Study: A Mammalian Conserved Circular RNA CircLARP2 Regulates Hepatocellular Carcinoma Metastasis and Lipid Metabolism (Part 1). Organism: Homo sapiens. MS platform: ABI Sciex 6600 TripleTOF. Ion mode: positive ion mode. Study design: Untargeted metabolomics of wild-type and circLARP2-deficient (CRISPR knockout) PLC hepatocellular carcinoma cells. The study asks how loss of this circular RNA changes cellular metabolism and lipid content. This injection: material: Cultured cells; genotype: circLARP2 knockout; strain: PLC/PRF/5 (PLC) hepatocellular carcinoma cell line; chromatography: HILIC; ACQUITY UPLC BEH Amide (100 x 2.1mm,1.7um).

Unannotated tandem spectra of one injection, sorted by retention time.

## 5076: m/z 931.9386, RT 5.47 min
33-100%: [186.9916, 268.9919, 604.0182, 726.9045, 726.9273, 726.9841, 767.9343, 767.9772, 808.9190, 809.0109, 809.4427, 849.9078, 849.9528, 849.9979]

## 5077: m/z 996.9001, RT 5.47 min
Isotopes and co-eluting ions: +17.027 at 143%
8-33%: [269.0058, 668.8685, 668.9012, 750.9382, 832.8375, 873.9177, 876.9320]
33-100%: [750.8881, 750.9113, 832.8942, 832.9592, 914.8898, 914.9663, 996.9104]

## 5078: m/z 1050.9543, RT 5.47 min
33-100%: [186.9916, 268.9989, 282.9766, 284.9705, 448.9736, 515.0077, 723.0944, 886.9099, 886.9684, 927.9380, 930.9068, 960.9910, 968.9136, 968.9399]

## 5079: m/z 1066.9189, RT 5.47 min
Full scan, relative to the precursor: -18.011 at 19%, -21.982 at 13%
8-33%: [433.0213, 514.9982, 820.9132, 820.9655]
33-100%: [186.9954, 269.0012, 902.9471, 943.9258, 943.9733, 984.8655, 984.9052, 1006.9316, 1025.9314, 1025.9629]

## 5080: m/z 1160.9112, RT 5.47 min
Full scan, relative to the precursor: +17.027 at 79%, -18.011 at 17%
8-33%: [832.8983, 832.9632, 914.8643]
33-100%: [269.0035, 914.9068, 996.8527, 996.8838, 996.9503, 1037.8892, 1078.8853, 1079.0007, 1119.8900, 1119.9371, 1119.9888]

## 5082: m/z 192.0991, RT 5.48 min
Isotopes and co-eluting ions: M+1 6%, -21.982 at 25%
33-100%: [192.0990, 192.1068]

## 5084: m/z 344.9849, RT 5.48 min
8-33%: [118.9650, 162.9997, 262.9898, 263.1425]
33-100%: [104.9910, 181.0065]

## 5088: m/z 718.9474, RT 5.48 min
8-33%: [128.9589, 144.9362, 374.9439, 390.9196, 390.9613, 456.9618, 472.9142, 472.9539, 554.9129, 554.9427]
33-100%: [292.9558, 308.9289, 390.9391, 538.9581]

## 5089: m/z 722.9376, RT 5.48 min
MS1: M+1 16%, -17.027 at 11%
33-100%: [104.9881, 120.9705, 128.9525, 144.9210, 186.9897, 202.9843, 269.0035, 269.0173, 284.9610, 284.9871, 292.9510, 292.9727, 312.0414, 313.0301]

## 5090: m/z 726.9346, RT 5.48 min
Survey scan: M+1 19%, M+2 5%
0-8%: [128.9669]
8-33%: [186.9935, 269.0081, 292.9703, 316.9106, 480.9822, 644.8940, 644.9261, 644.9547, 644.9832]
33-100%: [128.9525, 398.9258, 480.9175, 562.9125]

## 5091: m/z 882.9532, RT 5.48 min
8-33%: [268.9943, 308.9388, 456.9708]
33-100%: [390.9335, 472.9264, 538.9581, 554.9261, 554.9394, 636.9040, 636.9501, 636.9749, 702.9712, 718.9363, 800.9494]

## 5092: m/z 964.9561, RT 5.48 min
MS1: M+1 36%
8-33%: [269.0081, 472.9325, 702.9675, 718.8986]
33-100%: [554.9327, 554.9526, 636.9324, 636.9608, 703.0010, 718.9551, 718.9852, 784.9750, 800.9494, 882.9470]

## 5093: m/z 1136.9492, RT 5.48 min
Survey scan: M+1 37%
0-8%: [269.0196]
8-33%: [808.9190, 808.9470, 890.8942, 890.9362, 973.0385, 1013.9088, 1013.9536, 1013.9804, 1014.0117, 1095.9703, 1095.9983]
33-100%: [972.9157, 1054.9626]

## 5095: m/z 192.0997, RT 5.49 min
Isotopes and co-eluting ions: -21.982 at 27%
33-100%: [62.9795]

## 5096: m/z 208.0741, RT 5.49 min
8-33%: [192.1005]
33-100%: [208.0726]

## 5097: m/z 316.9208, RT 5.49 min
0-8%: [172.9809]
33-100%: [128.9554]

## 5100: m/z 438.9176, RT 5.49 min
8-33%: [193.0990, 250.9476, 293.0370, 311.0436, 379.0221]
33-100%: [128.9522, 192.1044, 234.9066, 267.0796, 274.9121, 316.9049, 316.9199, 333.0376, 357.0403]

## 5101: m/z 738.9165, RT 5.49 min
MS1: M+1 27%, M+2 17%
8-33%: [104.9922, 186.9854, 328.9930, 340.0390, 411.0108, 432.9911, 492.9880, 514.9365, 538.9602, 574.8733]
33-100%: [128.9506, 268.9960, 492.9600, 615.9208]

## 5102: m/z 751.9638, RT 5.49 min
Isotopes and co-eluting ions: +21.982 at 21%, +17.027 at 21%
33-100%: [104.9879, 128.9474, 186.9950, 202.9599, 268.9868, 284.9675, 284.9865, 292.9792, 586.9065, 587.8873, 587.9146, 669.8741, 669.9033, 726.9561]

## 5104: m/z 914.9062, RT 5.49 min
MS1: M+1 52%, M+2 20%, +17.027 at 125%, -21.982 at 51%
8-33%: [128.9490, 268.9821, 750.8249, 750.9558, 791.8941, 832.9573, 873.9075]
33-100%: [586.8826, 668.8889, 668.9252, 750.8981, 832.8478, 832.8925, 832.9208]

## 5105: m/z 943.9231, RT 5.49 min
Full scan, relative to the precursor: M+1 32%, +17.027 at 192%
8-33%: [186.9931, 269.0237, 615.9557, 779.9066, 779.9302, 779.9851, 821.4108, 861.9805, 902.9283]
33-100%: [268.9960, 820.9034, 820.9638, 861.9144, 861.9516]

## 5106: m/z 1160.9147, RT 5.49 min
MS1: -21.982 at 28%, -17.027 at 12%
8-33%: [832.9290, 914.8836, 979.7985, 996.8506, 1037.9366, 1078.9891, 1089.9426]
33-100%: [914.9218, 996.8905, 1078.8414, 1078.9060, 1078.9384, 1119.8641, 1119.9253]

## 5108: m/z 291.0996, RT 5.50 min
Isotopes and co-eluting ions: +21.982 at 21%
33-100%: [58.9954, 84.0817, 116.0129, 116.0250, 142.0658, 142.0809, 144.0154, 144.9376, 162.0213, 188.0842, 245.0986, 245.1162]

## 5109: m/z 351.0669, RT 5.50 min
8-33%: [186.9970]
33-100%: [104.9922]

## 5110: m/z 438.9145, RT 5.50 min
8-33%: [186.9950, 193.1048, 234.9325, 250.9543, 311.0734, 316.8999, 316.9274, 333.0196, 333.0606, 357.0429]
33-100%: [104.9922, 128.9538, 234.9174, 274.9214]

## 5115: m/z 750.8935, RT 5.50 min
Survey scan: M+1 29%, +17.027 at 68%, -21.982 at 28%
0-8%: [268.9821, 292.9408, 292.9600, 341.0140, 341.0789]
8-33%: [128.9522, 269.0029, 586.9337, 668.8599, 668.8853, 668.9180]
33-100%: [504.8808, 586.8657, 586.9031]

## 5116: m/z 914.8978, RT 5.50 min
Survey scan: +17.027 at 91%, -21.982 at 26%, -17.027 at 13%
8-33%: [128.9586, 586.8588, 586.8759, 668.9362, 791.9297, 791.9534, 873.9407]
33-100%: [668.8925, 750.8981, 750.9327, 791.8783, 832.8560, 832.8803, 832.9614]

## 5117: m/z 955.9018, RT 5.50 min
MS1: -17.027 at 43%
8-33%: [186.9893]
33-100%: [268.9983, 628.0289, 791.8823, 791.9099, 792.0404, 832.8843, 832.9208, 833.3873, 873.8535, 873.9075, 874.4185, 895.9788, 914.8964]

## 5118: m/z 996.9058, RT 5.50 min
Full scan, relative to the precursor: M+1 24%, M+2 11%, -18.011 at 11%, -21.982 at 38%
0-8%: [186.9989]
8-33%: [268.9891, 668.8925, 750.8634, 750.8827, 873.8867, 874.4227, 955.9337, 955.9814]
33-100%: [750.9058, 832.8803, 832.9127, 914.8964, 914.9261]

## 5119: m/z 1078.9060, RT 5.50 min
33-100%: [269.0052, 751.0752, 832.8317, 832.8925, 832.9127, 833.0669, 833.1074, 898.9088, 914.7816, 914.8581, 914.9516, 915.0366, 996.8905, 1018.9243]

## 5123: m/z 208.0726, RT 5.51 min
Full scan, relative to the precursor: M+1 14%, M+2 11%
33-100%: [208.0708]

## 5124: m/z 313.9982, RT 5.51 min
33-100%: [86.1000, 134.0149, 149.9886]

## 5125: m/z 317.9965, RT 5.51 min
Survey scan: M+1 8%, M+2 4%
8-33%: [110.9462, 128.9508]
33-100%: [153.9956]

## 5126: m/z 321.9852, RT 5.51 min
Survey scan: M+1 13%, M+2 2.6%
0-8%: [84.9603, 158.0131, 158.0237]
33-100%: [128.9524]

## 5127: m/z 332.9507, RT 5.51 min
0-8%: [62.9829, 84.9681, 144.9361]
8-33%: [144.9242]
33-100%: [128.9508]

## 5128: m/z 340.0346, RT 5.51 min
8-33%: [124.9326, 176.0609, 256.9853, 257.9774]
33-100%: [176.0217]

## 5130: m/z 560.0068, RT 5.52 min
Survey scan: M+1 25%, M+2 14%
0-8%: [120.9626, 128.9476, 144.9242, 186.9953, 231.9741]
8-33%: [128.9524, 134.0182, 202.9621, 216.0243, 231.9934, 284.9750]
33-100%: [149.9886, 298.0258, 314.0027]

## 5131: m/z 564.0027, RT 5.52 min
8-33%: [134.0117, 144.9225, 149.9972, 186.9876, 268.9848]
33-100%: [128.9476, 153.9974, 235.9742, 235.9936, 316.9203, 317.9268, 317.9418, 317.9894, 318.0295]

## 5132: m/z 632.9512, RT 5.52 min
8-33%: [104.9895, 104.9995, 149.9938]
33-100%: [128.9508, 134.0133, 186.9895, 187.0029, 268.9917, 269.0101, 292.9604, 387.0558, 406.9078, 504.8972, 562.9287]

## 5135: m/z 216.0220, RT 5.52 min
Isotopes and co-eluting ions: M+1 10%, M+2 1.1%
0-8%: [133.6102]
33-100%: [134.0133]

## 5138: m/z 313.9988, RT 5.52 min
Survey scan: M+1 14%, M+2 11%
33-100%: [134.0165, 149.9938]

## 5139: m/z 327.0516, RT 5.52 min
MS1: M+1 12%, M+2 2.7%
33-100%: [134.0198]

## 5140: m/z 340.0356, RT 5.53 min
0-8%: [124.9342, 134.0230, 144.9209, 144.9327, 256.9875, 257.9774]
8-33%: [146.9239, 176.0664]
33-100%: [176.0291]

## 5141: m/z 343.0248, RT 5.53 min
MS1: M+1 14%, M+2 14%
0-8%: [128.9492]
8-33%: [134.0198]
33-100%: [149.9921]

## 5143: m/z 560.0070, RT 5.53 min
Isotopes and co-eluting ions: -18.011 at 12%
8-33%: [216.0202, 231.9848, 285.0556, 321.9811, 356.0669]
33-100%: [128.9492, 134.0182, 149.9903, 245.0439, 285.0390, 298.0161, 313.9877, 314.0101]

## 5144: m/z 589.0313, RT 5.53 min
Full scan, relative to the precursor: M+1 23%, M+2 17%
8-33%: [134.0084, 150.0058, 174.0177, 216.0202, 261.0107, 285.0414, 298.0209]
33-100%: [128.9492, 149.9921, 245.0461, 261.0334, 327.0464, 343.0233, 343.0597]

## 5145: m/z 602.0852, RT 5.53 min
0-8%: [128.9476, 128.9588, 149.9869, 216.0181, 297.9991, 298.0258, 354.9911, 438.0797, 490.9751, 520.0806]
8-33%: [134.0230, 245.0439]
33-100%: [327.0464, 356.0854]

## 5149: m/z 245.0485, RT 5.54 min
0-8%: [133.6131]
33-100%: [134.0179]

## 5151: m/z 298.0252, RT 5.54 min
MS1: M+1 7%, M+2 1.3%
0-8%: [124.9340, 142.9498]
33-100%: [134.0179]

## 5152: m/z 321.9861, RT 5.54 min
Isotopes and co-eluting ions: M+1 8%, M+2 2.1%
0-8%: [84.9614, 134.0146, 198.0193]
33-100%: [128.9505]

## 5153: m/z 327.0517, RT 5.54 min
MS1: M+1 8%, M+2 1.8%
0-8%: [133.6050, 198.0094]
33-100%: [134.0195]

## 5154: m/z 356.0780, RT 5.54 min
0-8%: [245.0610]
33-100%: [134.0179]

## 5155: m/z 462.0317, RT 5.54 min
0-8%: [149.9900, 186.9910, 216.0197, 239.9754, 298.0349, 341.0189, 345.9202, 345.9646, 456.9785]
8-33%: [298.0203, 351.0012, 351.0222]
33-100%: [128.9505, 134.0211]

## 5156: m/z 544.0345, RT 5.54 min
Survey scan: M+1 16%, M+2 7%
0-8%: [269.0050, 356.0609, 415.0085, 462.0330, 462.0511]
8-33%: [216.0259, 245.0478, 321.9830, 322.0057, 356.0874]
33-100%: [128.9553, 134.0163, 298.0203, 351.0038]

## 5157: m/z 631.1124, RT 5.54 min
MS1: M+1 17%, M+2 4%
0-8%: [351.0248, 462.0541, 467.0971, 520.2045, 549.1269]
8-33%: [134.0179, 245.0500, 327.0814, 438.0759, 467.1275, 573.0717, 573.0952]
33-100%: [327.0432, 356.0821]

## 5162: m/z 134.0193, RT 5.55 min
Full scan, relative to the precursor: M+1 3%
33-100%: [44.0502, 68.0466, 86.0658]

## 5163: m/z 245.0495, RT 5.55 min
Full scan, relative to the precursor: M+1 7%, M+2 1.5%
33-100%: [134.0177]

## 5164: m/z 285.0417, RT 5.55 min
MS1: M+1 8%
0-8%: [84.9600, 112.9545, 112.9635, 132.0064, 136.0474, 153.9811, 154.0474, 155.9964, 174.0059]
33-100%: [62.9816, 134.0160]

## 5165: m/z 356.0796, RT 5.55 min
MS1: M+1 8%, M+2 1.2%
0-8%: [245.0474]
33-100%: [134.0177]

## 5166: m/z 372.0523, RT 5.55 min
0-8%: [245.0540, 261.0211]
8-33%: [134.0209]
33-100%: [149.9898]

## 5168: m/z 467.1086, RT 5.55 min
33-100%: [134.0160, 245.0518, 356.0841]

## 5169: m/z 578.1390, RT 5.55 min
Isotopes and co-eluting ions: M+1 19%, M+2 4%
0-8%: [354.9686, 467.1024]
8-33%: [134.0209, 245.0474]
33-100%: [356.0815]

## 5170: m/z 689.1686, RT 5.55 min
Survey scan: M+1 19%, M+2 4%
0-8%: [134.0144, 245.0474]
8-33%: [467.0993, 578.1378]
33-100%: [356.0735]

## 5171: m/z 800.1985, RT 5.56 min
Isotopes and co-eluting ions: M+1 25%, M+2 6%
0-8%: [176.0359, 245.0562, 327.0452, 372.0472, 372.0608, 398.0992, 414.0694, 467.1509]
8-33%: [134.0225, 800.2101]
33-100%: [356.0841, 467.1175, 578.1547, 689.1543]

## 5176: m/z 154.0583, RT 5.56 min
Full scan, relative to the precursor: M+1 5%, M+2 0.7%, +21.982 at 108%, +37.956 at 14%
33-100%: [136.0510]

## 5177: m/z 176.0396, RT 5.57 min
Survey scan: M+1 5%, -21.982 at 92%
33-100%: [62.9806, 86.9902, 134.0180]

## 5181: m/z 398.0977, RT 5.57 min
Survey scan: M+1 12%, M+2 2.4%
0-8%: [86.9902, 158.0323, 287.0683]
8-33%: [134.0196]
33-100%: [176.0401]

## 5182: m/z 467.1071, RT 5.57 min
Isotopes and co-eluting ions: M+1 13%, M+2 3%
0-8%: [128.9538, 136.0428, 154.0512, 176.0289, 176.0345, 176.0457, 244.2919, 354.9801]
33-100%: [134.0164, 245.0502, 356.0797]

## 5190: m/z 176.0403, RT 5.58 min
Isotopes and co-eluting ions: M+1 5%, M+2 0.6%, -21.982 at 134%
8-33%: [87.0033, 94.0329]
33-100%: [62.9784, 86.9902, 134.0180, 143.0037]

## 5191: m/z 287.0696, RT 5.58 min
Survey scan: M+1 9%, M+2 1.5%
0-8%: [62.9828, 65.0119, 136.0461, 137.0477, 138.0497, 143.0020, 143.0137]
8-33%: [86.9954, 158.0288]
33-100%: [134.0164, 176.0420]

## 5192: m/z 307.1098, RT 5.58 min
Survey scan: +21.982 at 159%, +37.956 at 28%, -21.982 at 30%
0-8%: [62.9795, 65.0074, 132.0520, 142.9986, 154.0600]
8-33%: [86.9902, 136.0461, 158.0270]
33-100%: [134.0180, 176.0420]

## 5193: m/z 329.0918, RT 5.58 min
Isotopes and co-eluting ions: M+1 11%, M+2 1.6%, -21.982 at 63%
0-8%: [62.9817, 86.9915]
8-33%: [158.0288]
33-100%: [134.0164, 176.0383]

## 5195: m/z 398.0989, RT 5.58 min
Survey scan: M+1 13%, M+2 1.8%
0-8%: [86.9928, 158.0270, 287.0636]
8-33%: [134.0180]
33-100%: [176.0401]

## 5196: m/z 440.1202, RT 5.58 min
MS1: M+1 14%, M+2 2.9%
0-8%: [128.9554, 158.0270, 174.0156, 285.0363, 287.0660, 311.0907]
8-33%: [134.0196]
33-100%: [176.0401, 329.0924]

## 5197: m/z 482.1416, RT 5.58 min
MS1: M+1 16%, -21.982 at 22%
0-8%: [128.9522, 154.0530, 287.0660, 309.0567, 311.0709, 311.0907, 328.0811, 420.0913, 482.1407]
8-33%: [134.0196]
33-100%: [176.0420, 329.0924]

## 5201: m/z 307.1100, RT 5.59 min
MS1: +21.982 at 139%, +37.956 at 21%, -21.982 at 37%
0-8%: [62.9806, 65.0119, 90.0521, 132.0504, 132.0762, 143.0053, 154.0565]
8-33%: [86.9941, 136.0444, 158.0270]
33-100%: [134.0180, 176.0364]

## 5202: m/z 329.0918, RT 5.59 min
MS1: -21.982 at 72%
0-8%: [62.9828, 86.9928, 143.0104]
8-33%: [158.0306]
33-100%: [134.0164, 176.0401]

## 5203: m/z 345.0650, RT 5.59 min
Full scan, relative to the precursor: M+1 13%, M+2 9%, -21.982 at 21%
0-8%: [62.9817, 86.9967, 158.0270]
8-33%: [102.9675, 134.0131, 174.0063]
33-100%: [149.9936, 176.0401, 192.0168]

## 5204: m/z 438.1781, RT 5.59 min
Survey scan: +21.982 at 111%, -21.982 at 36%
0-8%: [154.0582, 158.0323, 198.0254, 245.0415, 245.0546, 307.1057, 309.0518, 356.0824]
8-33%: [134.0196]
33-100%: [176.0401]

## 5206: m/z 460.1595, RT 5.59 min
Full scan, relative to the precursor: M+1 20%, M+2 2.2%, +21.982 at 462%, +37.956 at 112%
0-8%: [134.0213, 136.0510, 198.0294, 287.0588, 287.0851, 309.0543, 311.0833, 328.0837]
33-100%: [176.0439, 329.0924]

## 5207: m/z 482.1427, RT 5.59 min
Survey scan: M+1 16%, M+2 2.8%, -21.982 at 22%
0-8%: [132.0730, 134.0180, 136.0494, 198.0254, 285.1170, 285.1265, 287.0588, 307.0984, 309.0444, 309.0592, 311.0684]
8-33%: [154.0635]
33-100%: [176.0364, 329.0975]

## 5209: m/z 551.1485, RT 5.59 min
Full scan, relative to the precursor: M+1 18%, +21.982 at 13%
0-8%: [128.9570, 134.0115, 134.0245, 154.0617, 245.0569, 285.0316, 285.0482, 328.0532, 356.0718]
8-33%: [176.0401, 287.0684, 398.0890, 440.1140]
33-100%: [329.1052]

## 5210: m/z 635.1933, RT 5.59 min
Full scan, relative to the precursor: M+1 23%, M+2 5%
0-8%: [134.0180, 311.0858, 328.0837, 440.0963, 440.1140, 440.1317, 462.0304, 484.3494]
8-33%: [176.0401]
33-100%: [329.0899, 482.1437]

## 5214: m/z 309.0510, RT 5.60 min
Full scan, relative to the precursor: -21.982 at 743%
8-33%: [86.9875, 86.9993, 112.9487, 112.9592, 131.9890, 134.0114, 136.0181, 156.0020, 176.0307, 177.0427, 178.0444, 198.0214]
33-100%: [90.0547, 132.0761]

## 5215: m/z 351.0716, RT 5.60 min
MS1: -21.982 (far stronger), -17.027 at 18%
8-33%: [112.9547, 132.0067, 134.0114, 136.0542, 154.0529, 154.0651, 156.0038, 159.0213, 198.0233]
33-100%: [104.9936, 128.9506, 176.0363]

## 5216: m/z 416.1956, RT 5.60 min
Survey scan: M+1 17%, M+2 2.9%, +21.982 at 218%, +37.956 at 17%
0-8%: [129.0511, 134.0163, 194.0060, 263.1372]
33-100%: [136.0493, 154.0582]

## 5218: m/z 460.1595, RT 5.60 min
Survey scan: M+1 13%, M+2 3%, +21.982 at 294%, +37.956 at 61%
0-8%: [128.9522, 134.0196, 158.0305, 287.0777, 309.0492, 311.0757]
33-100%: [176.0382, 329.0922]

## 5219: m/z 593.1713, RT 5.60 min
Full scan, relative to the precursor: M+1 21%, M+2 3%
0-8%: [134.0114, 287.0777, 311.0732, 330.0974, 393.0330, 420.0594, 420.0795, 420.1026, 440.1019, 440.1461]
8-33%: [176.0456, 440.1226]
33-100%: [329.0948, 482.1435]

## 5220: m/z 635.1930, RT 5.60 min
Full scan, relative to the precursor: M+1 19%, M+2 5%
0-8%: [307.1130, 311.0831, 328.0632, 351.0039, 351.0197, 440.1226, 440.1373, 460.1623, 635.1941]
8-33%: [176.0456]
33-100%: [329.0922, 482.1465]

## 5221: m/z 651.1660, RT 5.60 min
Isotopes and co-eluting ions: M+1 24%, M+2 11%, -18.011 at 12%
0-8%: [134.0131, 176.0382, 287.0539, 287.0801, 303.0386, 344.0072, 398.0859, 440.1108, 651.1703]
8-33%: [192.0108]
33-100%: [329.0897, 345.0688, 482.1435, 498.1211]

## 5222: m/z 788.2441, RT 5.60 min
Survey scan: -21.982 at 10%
0-8%: [154.0564, 176.0251, 176.0382, 307.0982, 308.1161, 345.0609, 440.1167, 464.1136, 707.2791, 746.2188]
8-33%: [329.1050, 635.2012, 788.2361]
33-100%: [482.1342]
